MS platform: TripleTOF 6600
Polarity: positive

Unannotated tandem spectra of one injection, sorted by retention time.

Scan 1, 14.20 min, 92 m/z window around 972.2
914.4595 | 1.000; 907.4042 | 0.872; 792.5585 | 0.756; 654.7119 | 0.740; 696.6700 | 0.627; 786.5660 | 0.580; 644.6160 | 0.577; 749.5048 | 0.566; 637.6697 | 0.548; 844.5800 | 0.541; 834.5110 | 0.537; 780.6404 | 0.520; 734.6118 | 0.504; 877.5230 | 0.490; 671.5680 | 0.482; 837.4906 | 0.479; 824.5719 | 0.475; 812.5421 | 0.471

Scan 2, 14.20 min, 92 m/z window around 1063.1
851.3884 | 1.000; 791.5327 | 0.926; 899.5190 | 0.904; 830.5588 | 0.830; 720.6201 | 0.810; 901.7190 | 0.741; 896.9515 | 0.739; 863.6024 | 0.725; 844.9875 | 0.717; 158.9605 | 0.708; 806.3988 | 0.701; 920.4169 | 0.666; 721.6666 | 0.663; 880.5355 | 0.651; 831.5187 | 0.632; 940.3400 | 0.630; 900.5006 | 0.617; 773.5614 | 0.610

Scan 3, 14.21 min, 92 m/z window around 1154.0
977.5455 | 1.000; 928.5302 | 0.696; 1019.5809 | 0.657; 1007.3887 | 0.653; 915.5576 | 0.622; 894.5820 | 0.615; 226.9456 | 0.603; 1040.3743 | 0.589; 1008.6885 | 0.581; 983.3661 | 0.573; 970.4497 | 0.569; 874.5660 | 0.541; 976.4854 | 0.536; 910.5671 | 0.517; 888.4420 | 0.511; 885.4724 | 0.510; 1000.3806 | 0.506; 945.3940 | 0.492

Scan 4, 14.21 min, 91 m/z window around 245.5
269.9546 | 1.000; 271.9531 | 0.903; 223.0607 | 0.372; 182.9584 | 0.315; 149.0198 | 0.312; 279.1554 | 0.287; 223.9860 | 0.275; 217.1028 | 0.259; 281.0471 | 0.230; 205.0837 | 0.195; 239.0857 | 0.186; 273.9517 | 0.180; 214.9117 | 0.159; 207.0300 | 0.131; 215.1233 | 0.113; 238.9125 | 0.110; 240.9137 | 0.110; 219.8942 | 0.109

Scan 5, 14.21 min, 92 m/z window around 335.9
281.0463 | 1.000; 297.0789 | 0.662; 301.1378 | 0.640; 282.0462 | 0.288; 299.0698 | 0.260; 298.0774 | 0.204; 319.2196 | 0.190; 313.9005 | 0.170; 283.0475 | 0.167; 321.2369 | 0.167; 360.8850 | 0.162; 358.8852 | 0.159; 337.2289 | 0.144; 335.2159 | 0.134; 371.0999 | 0.107; 362.8834 | 0.095; 351.2081 | 0.094; 302.1389 | 0.093

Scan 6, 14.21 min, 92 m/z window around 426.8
449.7856 | 1.000; 445.7914 | 0.632; 399.3434 | 0.518; 441.7973 | 0.458; 393.2899 | 0.457; 437.1886 | 0.426; 421.3226 | 0.412; 214.9123 | 0.386; 430.8835 | 0.378; 474.2571 | 0.367; 450.7897 | 0.340; 371.7873 | 0.302; 442.8037 | 0.301; 149.0195 | 0.300; 399.1938 | 0.298; 445.1211 | 0.294; 324.3596 | 0.287; 447.7869 | 0.281

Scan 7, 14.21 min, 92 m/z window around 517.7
441.8000 | 1.000; 445.7921 | 0.983; 449.7855 | 0.501; 442.7986 | 0.375; 443.7982 | 0.339; 446.7915 | 0.298; 371.7904 | 0.279; 447.7967 | 0.208; 459.8125 | 0.195; 404.7910 | 0.169; 463.8018 | 0.156; 482.8248 | 0.142; 439.8007 | 0.132; 450.7898 | 0.128; 486.8195 | 0.117; 467.7986 | 0.089; 487.8279 | 0.078; 359.7895 | 0.076

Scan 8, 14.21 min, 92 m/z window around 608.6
355.0648 | 1.000; 502.7293 | 0.987; 558.7132 | 0.795; 288.9170 | 0.763; 576.7272 | 0.746; 621.4113 | 0.731; 572.7434 | 0.723; 506.7472 | 0.641; 536.7184 | 0.640; 498.7246 | 0.597; 527.7323 | 0.595; 454.7257 | 0.589; 531.7426 | 0.537; 561.7449 | 0.511; 518.6786 | 0.511; 493.2011 | 0.498; 492.6987 | 0.498; 483.7437 | 0.493

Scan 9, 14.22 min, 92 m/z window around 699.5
572.7006 | 1.000; 554.6710 | 0.926; 639.6059 | 0.870; 671.6086 | 0.860; 570.6992 | 0.763; 617.7362 | 0.703; 561.7483 | 0.699; 608.6569 | 0.667; 601.7274 | 0.663; 711.2904 | 0.656; 531.6575 | 0.624; 629.6398 | 0.617; 621.6202 | 0.613; 288.9162 | 0.585; 689.7287 | 0.581; 626.5882 | 0.554; 341.0247 | 0.545; 606.6413 | 0.545

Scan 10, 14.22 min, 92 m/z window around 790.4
710.5535 | 1.000; 654.6093 | 0.706; 698.6572 | 0.700; 625.6359 | 0.663; 530.7579 | 0.661; 673.6488 | 0.630; 773.5817 | 0.614; 638.7449 | 0.613; 657.5059 | 0.566; 731.5812 | 0.537; 700.5703 | 0.526; 664.6580 | 0.512; 527.6420 | 0.507; 640.5937 | 0.502; 610.7090 | 0.491; 704.7453 | 0.469; 699.6185 | 0.467; 697.5557 | 0.466

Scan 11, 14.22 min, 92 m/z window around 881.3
730.5250 | 1.000; 671.6237 | 0.925; 792.6144 | 0.893; 781.5942 | 0.887; 610.7316 | 0.849; 734.6164 | 0.716; 706.5659 | 0.703; 769.5871 | 0.660; 737.6437 | 0.646; 717.6456 | 0.637; 713.6043 | 0.635; 686.6377 | 0.623; 771.4680 | 0.587; 726.6182 | 0.570; 724.6604 | 0.534; 606.6223 | 0.521; 677.6695 | 0.516; 767.5236 | 0.513

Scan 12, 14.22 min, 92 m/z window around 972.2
826.4885 | 1.000; 859.5825 | 0.785; 738.5975 | 0.727; 864.5382 | 0.708; 764.4963 | 0.703; 818.5054 | 0.689; 752.5480 | 0.661; 724.5518 | 0.648; 873.4432 | 0.593; 821.6314 | 0.575; 770.4639 | 0.557; 761.4816 | 0.554; 658.5679 | 0.549; 849.4418 | 0.546; 731.6675 | 0.543; 718.5978 | 0.538; 804.4835 | 0.531; 794.5095 | 0.528

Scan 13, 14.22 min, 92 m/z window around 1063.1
866.4429 | 1.000; 862.4894 | 0.910; 937.4704 | 0.795; 969.4858 | 0.685; 941.4881 | 0.613; 887.3609 | 0.595; 809.5532 | 0.568; 811.5903 | 0.512; 757.4797 | 0.495; 1013.4316 | 0.477; 860.4570 | 0.469; 836.6238 | 0.462; 947.4966 | 0.461; 820.6716 | 0.458; 817.5760 | 0.457; 859.5448 | 0.439; 855.4734 | 0.438; 816.5470 | 0.400

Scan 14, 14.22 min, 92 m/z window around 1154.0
967.4159 | 1.000; 1052.3680 | 0.730; 1008.4216 | 0.510; 983.4565 | 0.504; 1051.6278 | 0.417; 947.4658 | 0.396; 904.5004 | 0.387; 893.4520 | 0.385; 877.5424 | 0.381; 846.5607 | 0.374; 924.5060 | 0.367; 919.7552 | 0.366; 939.3440 | 0.345; 808.5605 | 0.343; 919.6019 | 0.341; 920.5092 | 0.341; 902.7005 | 0.338; 1053.5007 | 0.313

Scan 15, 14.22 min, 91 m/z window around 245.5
269.9543 | 1.000; 271.9533 | 0.939; 223.0599 | 0.352; 182.9577 | 0.285; 279.1557 | 0.285; 223.9867 | 0.283; 273.9491 | 0.242; 149.0200 | 0.222; 217.1026 | 0.214; 214.9143 | 0.189; 239.0865 | 0.172; 205.0811 | 0.169; 281.0482 | 0.158; 207.0280 | 0.154; 238.9121 | 0.140; 240.9093 | 0.124; 190.9365 | 0.111; 230.8867 | 0.109

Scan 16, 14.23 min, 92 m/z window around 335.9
281.0484 | 1.000; 297.0798 | 0.653; 301.1373 | 0.564; 282.0481 | 0.282; 299.0647 | 0.219; 283.0479 | 0.165; 313.9021 | 0.161; 360.8817 | 0.161; 321.2374 | 0.160; 298.0789 | 0.155; 319.2213 | 0.155; 358.8874 | 0.126; 337.2319 | 0.118; 335.2153 | 0.110; 351.2092 | 0.104; 355.0675 | 0.101; 371.0964 | 0.096; 272.8747 | 0.094

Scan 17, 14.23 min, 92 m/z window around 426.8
437.1858 | 1.000; 449.7852 | 0.771; 393.2933 | 0.670; 371.7935 | 0.569; 474.2573 | 0.550; 404.7916 | 0.542; 445.7910 | 0.491; 441.8013 | 0.475; 415.2115 | 0.422; 432.8806 | 0.403; 422.3279 | 0.385; 467.8048 | 0.382; 318.9152 | 0.382; 214.9125 | 0.350; 429.0843 | 0.344; 446.7922 | 0.343; 421.3216 | 0.331; 372.7939 | 0.330

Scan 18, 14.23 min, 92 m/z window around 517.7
445.7913 | 1.000; 441.7960 | 0.940; 449.7848 | 0.498; 442.8000 | 0.354; 371.7942 | 0.339; 443.7991 | 0.338; 404.7881 | 0.261; 446.7919 | 0.250; 447.7942 | 0.223; 459.8081 | 0.172; 463.8047 | 0.157; 482.8221 | 0.126; 439.8022 | 0.116; 450.7808 | 0.099; 486.8178 | 0.098; 444.7970 | 0.083; 372.7915 | 0.081; 369.7956 | 0.077

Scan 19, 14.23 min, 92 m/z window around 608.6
355.0677 | 1.000; 565.7581 | 0.533; 518.7905 | 0.497; 356.0667 | 0.457; 540.7564 | 0.437; 516.6962 | 0.427; 527.7673 | 0.417; 486.7158 | 0.414; 618.1306 | 0.406; 536.6907 | 0.393; 536.8436 | 0.393; 533.7535 | 0.392; 528.7138 | 0.376; 508.7296 | 0.369; 532.7354 | 0.349; 525.6984 | 0.347; 520.6907 | 0.318; 556.7479 | 0.314

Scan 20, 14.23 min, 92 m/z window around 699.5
620.6136 | 1.000; 569.7698 | 0.991; 638.7012 | 0.839; 539.6352 | 0.836; 535.6519 | 0.801; 579.7673 | 0.800; 604.7317 | 0.783; 546.7726 | 0.777; 429.0946 | 0.774; 608.5688 | 0.751; 641.6968 | 0.736; 355.0622 | 0.704; 574.7300 | 0.697; 611.7103 | 0.685; 577.6681 | 0.666; 288.9198 | 0.659; 689.1507 | 0.654; 622.6631 | 0.622

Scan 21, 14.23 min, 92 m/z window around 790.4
649.6255 | 1.000; 660.6543 | 0.917; 634.6182 | 0.831; 748.6060 | 0.537; 612.5911 | 0.486; 673.6047 | 0.463; 632.9510 | 0.449; 558.7505 | 0.443; 612.6815 | 0.441; 755.3030 | 0.441; 580.6626 | 0.430; 713.5635 | 0.429; 288.9167 | 0.424; 683.0302 | 0.419; 674.5415 | 0.417; 657.7883 | 0.412; 646.5973 | 0.408; 644.7642 | 0.407

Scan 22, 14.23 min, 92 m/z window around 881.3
757.5187 | 1.000; 699.6744 | 0.748; 776.5471 | 0.675; 768.5626 | 0.671; 728.5612 | 0.654; 637.6719 | 0.612; 758.7032 | 0.556; 839.5957 | 0.526; 773.5170 | 0.505; 662.6092 | 0.468; 637.5692 | 0.459; 797.6990 | 0.456; 782.7880 | 0.452; 748.6384 | 0.442; 727.5400 | 0.436; 727.7330 | 0.436; 811.5281 | 0.431; 697.5670 | 0.427

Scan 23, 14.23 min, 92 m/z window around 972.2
797.6098 | 1.000; 770.4551 | 0.885; 752.6768 | 0.875; 819.5229 | 0.862; 855.4651 | 0.829; 822.5840 | 0.812; 889.6401 | 0.792; 753.5074 | 0.777; 787.6382 | 0.745; 682.8044 | 0.740; 650.7145 | 0.723; 788.5529 | 0.696; 683.5698 | 0.694; 766.0786 | 0.686; 746.6322 | 0.677; 722.6408 | 0.667; 703.6791 | 0.658; 687.6553 | 0.650

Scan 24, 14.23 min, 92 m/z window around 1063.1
862.5056 | 1.000; 980.4353 | 0.959; 924.4227 | 0.932; 814.3992 | 0.875; 976.7472 | 0.852; 864.5628 | 0.801; 860.5526 | 0.799; 948.5408 | 0.787; 942.4822 | 0.732; 869.5065 | 0.703; 865.5190 | 0.701; 844.5472 | 0.693; 831.6392 | 0.688; 744.6155 | 0.650; 937.4771 | 0.625; 907.4451 | 0.615; 892.5517 | 0.610; 843.5374 | 0.593

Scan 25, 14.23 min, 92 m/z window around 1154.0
911.3901 | 1.000; 952.5127 | 0.949; 889.4447 | 0.917; 925.6122 | 0.792; 843.6478 | 0.756; 897.3979 | 0.709; 1006.4969 | 0.676; 850.7007 | 0.621; 1012.4572 | 0.602; 1008.4482 | 0.601; 934.5079 | 0.579; 1035.5767 | 0.571; 905.5423 | 0.570; 974.7402 | 0.554; 961.3651 | 0.550; 983.4190 | 0.520; 950.3410 | 0.511; 915.6900 | 0.501

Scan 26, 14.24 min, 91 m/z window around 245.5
269.9559 | 1.000; 271.9534 | 0.915; 223.0603 | 0.403; 182.9585 | 0.366; 279.1557 | 0.308; 223.9850 | 0.288; 149.0194 | 0.243; 281.0484 | 0.216; 273.9493 | 0.213; 214.9135 | 0.187; 205.0823 | 0.182; 207.0290 | 0.176; 217.1047 | 0.171; 239.0852 | 0.170; 181.0217 | 0.113; 190.9404 | 0.109; 240.9107 | 0.107; 230.8893 | 0.107

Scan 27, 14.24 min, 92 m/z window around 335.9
281.0471 | 1.000; 297.0777 | 0.671; 301.1358 | 0.612; 282.0478 | 0.248; 298.0813 | 0.191; 299.0721 | 0.188; 283.0440 | 0.150; 337.2297 | 0.145; 358.8857 | 0.129; 355.0635 | 0.128; 313.8997 | 0.127; 360.8823 | 0.126; 319.2220 | 0.125; 371.0929 | 0.111; 321.2367 | 0.102; 335.2176 | 0.093; 272.8729 | 0.090; 371.3155 | 0.084

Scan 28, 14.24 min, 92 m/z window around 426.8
474.2498 | 1.000; 437.1878 | 0.820; 449.7849 | 0.562; 415.2061 | 0.514; 371.7929 | 0.346; 393.2959 | 0.302; 430.8838 | 0.297; 421.3174 | 0.288; 445.7868 | 0.282; 404.7920 | 0.272; 399.3445 | 0.271; 443.7937 | 0.269; 441.7944 | 0.259; 453.1591 | 0.255; 422.3293 | 0.251; 119.0832 | 0.244; 444.3094 | 0.241; 445.1134 | 0.229

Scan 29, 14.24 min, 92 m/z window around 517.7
445.7921 | 1.000; 441.7975 | 0.847; 449.7883 | 0.522; 442.8011 | 0.334; 446.7903 | 0.252; 443.8000 | 0.226; 371.7927 | 0.205; 404.7935 | 0.173; 447.7985 | 0.173; 486.8198 | 0.166; 459.8092 | 0.152; 463.8018 | 0.139; 439.8022 | 0.123; 482.8222 | 0.123; 450.7887 | 0.109; 467.8028 | 0.091; 483.8306 | 0.087; 451.7914 | 0.082

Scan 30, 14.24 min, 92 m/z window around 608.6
355.0710 | 1.000; 616.1424 | 0.821; 509.7278 | 0.809; 539.7217 | 0.769; 531.8442 | 0.763; 288.9187 | 0.703; 470.7421 | 0.638; 512.7543 | 0.624; 540.6912 | 0.598; 467.7276 | 0.576; 533.7887 | 0.552; 453.7867 | 0.548; 610.1860 | 0.545; 542.7308 | 0.535; 565.7009 | 0.524; 514.6845 | 0.521; 498.7373 | 0.513; 559.6849 | 0.500

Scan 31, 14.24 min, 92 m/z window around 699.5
602.7537 | 1.000; 639.6819 | 0.798; 605.6504 | 0.777; 620.6767 | 0.710; 654.6421 | 0.704; 601.6685 | 0.699; 579.9286 | 0.687; 587.7347 | 0.667; 674.7094 | 0.661; 622.6516 | 0.635; 581.6212 | 0.589; 631.6776 | 0.589; 560.6658 | 0.579; 663.6530 | 0.577; 578.6924 | 0.539; 652.6442 | 0.521; 554.7175 | 0.480; 660.7406 | 0.471

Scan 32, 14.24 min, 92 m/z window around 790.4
670.6627 | 1.000; 751.6120 | 0.917; 703.6115 | 0.888; 549.7922 | 0.724; 585.6705 | 0.686; 712.5324 | 0.619; 678.6612 | 0.604; 672.7337 | 0.601; 626.6072 | 0.580; 779.6793 | 0.575; 769.5831 | 0.571; 288.9221 | 0.569; 589.6891 | 0.562; 565.7443 | 0.551; 715.5905 | 0.551; 688.7477 | 0.541; 685.6755 | 0.539; 646.6432 | 0.524

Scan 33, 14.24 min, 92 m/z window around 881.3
773.5693 | 1.000; 824.5110 | 0.994; 644.6180 | 0.845; 747.5594 | 0.801; 722.7561 | 0.788; 680.5873 | 0.729; 721.6069 | 0.715; 753.6174 | 0.658; 752.8311 | 0.658; 673.1818 | 0.622; 670.6863 | 0.586; 742.5710 | 0.581; 717.5364 | 0.571; 714.5826 | 0.569; 684.7620 | 0.558; 659.5887 | 0.547; 647.6721 | 0.542; 722.6296 | 0.537

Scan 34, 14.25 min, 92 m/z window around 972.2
824.5124 | 1.000; 851.6307 | 0.906; 762.6154 | 0.728; 679.6102 | 0.613; 910.5043 | 0.568; 718.5863 | 0.555; 927.4227 | 0.516; 853.7278 | 0.495; 821.5609 | 0.486; 796.5468 | 0.478; 635.6250 | 0.475; 707.6785 | 0.451; 688.5432 | 0.445; 818.6752 | 0.431; 777.4652 | 0.420; 758.5338 | 0.415; 743.5689 | 0.411; 922.5493 | 0.400

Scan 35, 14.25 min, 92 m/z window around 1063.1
739.5671 | 1.000; 913.4307 | 0.770; 893.5234 | 0.761; 847.4108 | 0.741; 830.5569 | 0.734; 825.5618 | 0.731; 999.7485 | 0.715; 756.6275 | 0.700; 748.6487 | 0.697; 738.6527 | 0.692; 927.4383 | 0.689; 897.6611 | 0.678; 894.5459 | 0.677; 767.7686 | 0.627; 995.4880 | 0.625; 942.5192 | 0.608; 908.4883 | 0.597; 755.6119 | 0.583

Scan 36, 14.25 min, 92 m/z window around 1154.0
988.4728 | 1.000; 938.5233 | 0.905; 985.4726 | 0.713; 863.4793 | 0.667; 1036.4583 | 0.658; 925.4949 | 0.622; 896.4413 | 0.612; 835.4909 | 0.591; 816.5316 | 0.584; 1021.5042 | 0.581; 910.5700 | 0.548; 1013.3178 | 0.542; 875.5226 | 0.538; 924.4655 | 0.518; 1026.4138 | 0.509; 936.5076 | 0.487; 926.4735 | 0.484; 850.5739 | 0.464

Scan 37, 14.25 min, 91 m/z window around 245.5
269.9554 | 1.000; 271.9531 | 0.905; 182.9587 | 0.382; 223.0598 | 0.301; 149.0198 | 0.279; 223.9848 | 0.266; 217.1026 | 0.232; 273.9507 | 0.208; 205.0832 | 0.204; 281.0465 | 0.201; 214.9143 | 0.191; 279.1555 | 0.189; 239.0861 | 0.187; 207.0287 | 0.161; 240.9111 | 0.130; 238.9113 | 0.127; 190.9370 | 0.116; 230.8859 | 0.112

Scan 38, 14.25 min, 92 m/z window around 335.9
281.0477 | 1.000; 297.0782 | 0.737; 301.1372 | 0.641; 299.0668 | 0.289; 282.0477 | 0.254; 360.8824 | 0.216; 298.0768 | 0.188; 283.0468 | 0.174; 313.9008 | 0.160; 358.8875 | 0.159; 342.3655 | 0.152; 321.2375 | 0.150; 319.2187 | 0.148; 337.2324 | 0.142; 335.2170 | 0.129; 371.0970 | 0.120; 351.2084 | 0.114; 355.0642 | 0.109

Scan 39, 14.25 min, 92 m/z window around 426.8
437.1901 | 1.000; 474.2560 | 0.844; 449.7905 | 0.561; 415.2106 | 0.512; 441.7989 | 0.344; 460.2663 | 0.304; 438.1901 | 0.259; 445.7965 | 0.258; 119.0837 | 0.238; 453.1604 | 0.235; 428.8813 | 0.227; 421.3235 | 0.207; 214.9138 | 0.206; 371.7953 | 0.201; 393.2939 | 0.199; 350.8854 | 0.198; 404.2473 | 0.196; 399.3397 | 0.191

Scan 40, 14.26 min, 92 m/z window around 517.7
445.7908 | 1.000; 441.7965 | 0.750; 449.7859 | 0.564; 442.7949 | 0.365; 446.7905 | 0.304; 443.7944 | 0.301; 371.7906 | 0.289; 404.7893 | 0.183; 447.7897 | 0.182; 463.8031 | 0.150; 459.8075 | 0.136; 486.8215 | 0.117; 482.8242 | 0.112; 439.8001 | 0.103; 450.7865 | 0.102; 372.7875 | 0.100; 359.7908 | 0.072; 483.8231 | 0.072

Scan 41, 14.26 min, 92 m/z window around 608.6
565.7010 | 1.000; 482.7287 | 0.947; 503.1972 | 0.825; 532.7010 | 0.801; 527.7404 | 0.772; 493.7324 | 0.748; 611.1769 | 0.702; 355.0600 | 0.670; 577.6365 | 0.657; 569.6594 | 0.652; 462.0189 | 0.633; 616.1492 | 0.626; 594.7797 | 0.615; 468.7355 | 0.614; 500.7427 | 0.611; 571.7286 | 0.603; 549.6878 | 0.591; 545.7119 | 0.589

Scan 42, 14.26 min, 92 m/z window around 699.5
608.6031 | 1.000; 542.7639 | 0.944; 470.7244 | 0.856; 581.6629 | 0.618; 550.7315 | 0.601; 609.6520 | 0.580; 599.7332 | 0.575; 618.5726 | 0.531; 595.6522 | 0.521; 567.6638 | 0.508; 562.6391 | 0.506; 540.6981 | 0.496; 528.6699 | 0.490; 578.6963 | 0.488; 612.7185 | 0.475; 601.6242 | 0.471; 591.6956 | 0.467; 582.7777 | 0.464

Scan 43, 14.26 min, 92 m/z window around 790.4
676.5753 | 1.000; 670.7294 | 0.863; 563.6989 | 0.852; 638.7096 | 0.842; 688.6830 | 0.773; 712.6135 | 0.752; 622.7098 | 0.704; 701.5578 | 0.679; 685.5840 | 0.671; 671.6273 | 0.664; 288.9214 | 0.653; 639.6535 | 0.648; 745.6278 | 0.630; 709.7754 | 0.615; 698.6588 | 0.610; 697.6760 | 0.609; 690.6026 | 0.606; 675.6624 | 0.600

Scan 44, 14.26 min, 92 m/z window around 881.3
682.5688 | 1.000; 790.5306 | 0.828; 753.5292 | 0.808; 739.6422 | 0.801; 812.5947 | 0.797; 755.7089 | 0.729; 824.3716 | 0.676; 789.4807 | 0.662; 746.6425 | 0.644; 733.6255 | 0.638; 733.9755 | 0.638; 724.5576 | 0.634; 715.4881 | 0.630; 690.6721 | 0.619; 684.6412 | 0.616; 771.5074 | 0.613; 766.6702 | 0.611; 661.6611 | 0.606

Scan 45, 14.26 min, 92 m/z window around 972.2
837.4573 | 1.000; 722.6037 | 0.929; 888.5438 | 0.927; 873.5040 | 0.919; 686.5257 | 0.905; 832.4862 | 0.897; 826.5161 | 0.894; 826.6332 | 0.894; 666.6739 | 0.892; 794.5876 | 0.876; 762.4647 | 0.859; 880.4097 | 0.820; 850.4659 | 0.806; 838.5408 | 0.800; 831.4269 | 0.797; 935.5071 | 0.792; 819.4836 | 0.792; 816.5154 | 0.790

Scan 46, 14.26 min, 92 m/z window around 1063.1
921.4851 | 1.000; 878.6063 | 0.977; 898.5207 | 0.679; 910.4872 | 0.652; 733.5720 | 0.585; 979.5129 | 0.580; 755.5583 | 0.566; 835.4549 | 0.536; 810.5049 | 0.527; 981.3906 | 0.484; 931.5542 | 0.440; 864.4830 | 0.424; 829.2841 | 0.415; 827.7803 | 0.415; 805.4910 | 0.409; 685.6613 | 0.404; 781.5141 | 0.403; 777.4990 | 0.402

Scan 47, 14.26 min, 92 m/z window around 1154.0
946.4709 | 1.000; 866.3498 | 0.893; 846.5817 | 0.788; 1021.3757 | 0.623; 962.5369 | 0.605; 948.4249 | 0.601; 886.5480 | 0.581; 854.5521 | 0.570; 1014.4700 | 0.552; 975.4086 | 0.542; 820.5348 | 0.497; 814.5181 | 0.495; 926.4442 | 0.495; 781.5082 | 0.485; 888.8619 | 0.485; 993.4834 | 0.478; 974.4561 | 0.474; 802.5243 | 0.460

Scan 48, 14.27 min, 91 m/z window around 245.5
269.9554 | 1.000; 271.9534 | 0.863; 223.0608 | 0.457; 182.9599 | 0.324; 279.1561 | 0.284; 223.9864 | 0.270; 149.0194 | 0.252; 217.1027 | 0.221; 281.0471 | 0.204; 273.9518 | 0.203; 214.9134 | 0.194; 239.0872 | 0.190; 205.0824 | 0.154; 207.0307 | 0.145; 238.9124 | 0.126; 208.9406 | 0.114; 190.9392 | 0.111; 181.0226 | 0.110

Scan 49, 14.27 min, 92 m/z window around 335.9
281.0483 | 1.000; 297.0796 | 0.668; 301.1367 | 0.563; 342.3703 | 0.303; 282.0488 | 0.234; 299.0678 | 0.200; 319.2221 | 0.197; 298.0788 | 0.173; 321.2350 | 0.172; 360.8849 | 0.157; 337.2312 | 0.153; 283.0446 | 0.146; 313.9031 | 0.145; 358.8857 | 0.129; 335.2188 | 0.122; 371.0988 | 0.117; 340.3520 | 0.096; 309.1979 | 0.096

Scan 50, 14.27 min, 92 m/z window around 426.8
437.1856 | 1.000; 449.7864 | 0.938; 474.2537 | 0.918; 415.2116 | 0.651; 445.7940 | 0.581; 445.1176 | 0.448; 404.7868 | 0.411; 371.7896 | 0.392; 393.2959 | 0.383; 214.9162 | 0.361; 443.8000 | 0.341; 119.0816 | 0.337; 453.7823 | 0.327; 442.7995 | 0.327; 460.2669 | 0.318; 425.2097 | 0.317; 255.1934 | 0.301; 438.1952 | 0.296

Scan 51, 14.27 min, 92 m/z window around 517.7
445.7916 | 1.000; 441.7968 | 0.940; 449.7854 | 0.584; 446.7938 | 0.386; 442.8020 | 0.343; 443.7983 | 0.305; 447.7913 | 0.278; 371.7892 | 0.256; 486.8199 | 0.187; 459.8100 | 0.174; 404.7863 | 0.147; 450.7902 | 0.145; 463.8024 | 0.144; 482.8277 | 0.131; 439.8061 | 0.126; 453.7827 | 0.102; 467.7953 | 0.093; 372.7957 | 0.087

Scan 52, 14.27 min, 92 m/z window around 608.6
355.0622 | 1.000; 605.2435 | 0.552; 449.7648 | 0.524; 539.6875 | 0.487; 554.7703 | 0.458; 531.1467 | 0.448; 566.7678 | 0.427; 471.7477 | 0.423; 542.7741 | 0.418; 485.6946 | 0.412; 356.0732 | 0.396; 573.7114 | 0.394; 562.7178 | 0.391; 559.6801 | 0.389; 558.7499 | 0.389; 546.7168 | 0.385; 535.7003 | 0.381; 514.6866 | 0.374

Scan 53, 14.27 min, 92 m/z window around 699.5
591.6740 | 1.000; 627.6718 | 0.811; 532.8083 | 0.687; 612.6422 | 0.671; 544.7073 | 0.633; 214.9165 | 0.628; 607.5828 | 0.604; 535.7521 | 0.526; 603.6773 | 0.516; 226.9499 | 0.501; 563.6970 | 0.478; 602.6165 | 0.451; 636.6071 | 0.441; 628.7157 | 0.439; 598.6402 | 0.428; 597.5770 | 0.428; 592.7155 | 0.426; 574.6284 | 0.419

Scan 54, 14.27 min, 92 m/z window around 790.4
640.6601 | 1.000; 612.6686 | 0.877; 667.6447 | 0.845; 640.7194 | 0.828; 633.5722 | 0.754; 726.5698 | 0.734; 699.7183 | 0.721; 688.5884 | 0.715; 631.7318 | 0.685; 666.6133 | 0.668; 678.6150 | 0.639; 672.6548 | 0.636; 658.5784 | 0.629; 628.6664 | 0.615; 594.6933 | 0.598; 585.7236 | 0.593; 717.6331 | 0.584; 688.6777 | 0.572

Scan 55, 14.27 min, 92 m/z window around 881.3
707.6870 | 1.000; 630.6099 | 0.982; 636.7201 | 0.911; 782.5566 | 0.757; 745.5823 | 0.739; 599.6387 | 0.736; 716.6216 | 0.725; 880.6479 | 0.714; 686.6550 | 0.709; 750.5969 | 0.659; 743.6135 | 0.656; 715.5101 | 0.644; 767.6472 | 0.625; 660.5386 | 0.618; 740.7661 | 0.614; 724.7009 | 0.607; 619.6686 | 0.599; 715.6374 | 0.563

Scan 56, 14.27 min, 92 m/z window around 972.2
845.5193 | 1.000; 707.7219 | 0.972; 873.4489 | 0.857; 706.6749 | 0.686; 828.3566 | 0.649; 666.6780 | 0.610; 752.5933 | 0.590; 869.5120 | 0.570; 804.4118 | 0.549; 794.6233 | 0.545; 709.6198 | 0.515; 784.7039 | 0.482; 766.7039 | 0.476; 755.5416 | 0.473; 748.7090 | 0.470; 714.5873 | 0.460; 732.5784 | 0.436; 776.7910 | 0.419

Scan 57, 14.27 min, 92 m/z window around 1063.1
944.4378 | 1.000; 838.7468 | 0.942; 832.5186 | 0.939; 750.5720 | 0.892; 915.7106 | 0.875; 880.5187 | 0.858; 876.4614 | 0.856; 842.5642 | 0.839; 833.4981 | 0.835; 994.4085 | 0.798; 754.6270 | 0.794; 971.3641 | 0.789; 877.3652 | 0.750; 853.4816 | 0.739; 724.6329 | 0.730; 831.5713 | 0.730; 865.5403 | 0.691; 969.4108 | 0.675

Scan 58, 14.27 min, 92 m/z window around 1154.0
935.4079 | 1.000; 853.6149 | 0.709; 989.4506 | 0.705; 976.4597 | 0.642; 1013.4221 | 0.595; 1010.4973 | 0.564; 975.4697 | 0.525; 916.4396 | 0.509; 805.5781 | 0.477; 997.3325 | 0.472; 779.6274 | 0.469; 974.4151 | 0.467; 946.3745 | 0.460; 997.4045 | 0.443; 981.3870 | 0.439; 1050.5367 | 0.424; 901.5524 | 0.421; 1014.4193 | 0.417

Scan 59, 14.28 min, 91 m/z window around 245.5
269.9545 | 1.000; 271.9528 | 0.996; 223.0617 | 0.356; 182.9590 | 0.306; 223.9850 | 0.280; 279.1560 | 0.274; 149.0207 | 0.255; 214.9128 | 0.215; 273.9521 | 0.205; 281.0471 | 0.205; 217.1048 | 0.189; 239.0865 | 0.188; 205.0821 | 0.173; 207.0284 | 0.167; 230.8873 | 0.141; 190.9373 | 0.131; 240.9118 | 0.129; 219.8937 | 0.107

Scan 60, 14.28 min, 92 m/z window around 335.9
281.0468 | 1.000; 297.0789 | 0.605; 301.1383 | 0.525; 342.3704 | 0.522; 340.3528 | 0.287; 282.0477 | 0.274; 299.0648 | 0.219; 298.0783 | 0.192; 283.0476 | 0.189; 337.2325 | 0.149; 360.8857 | 0.139; 358.8855 | 0.131; 319.2180 | 0.125; 313.9012 | 0.120; 371.0993 | 0.117; 321.2377 | 0.116; 335.2130 | 0.110; 371.3139 | 0.104
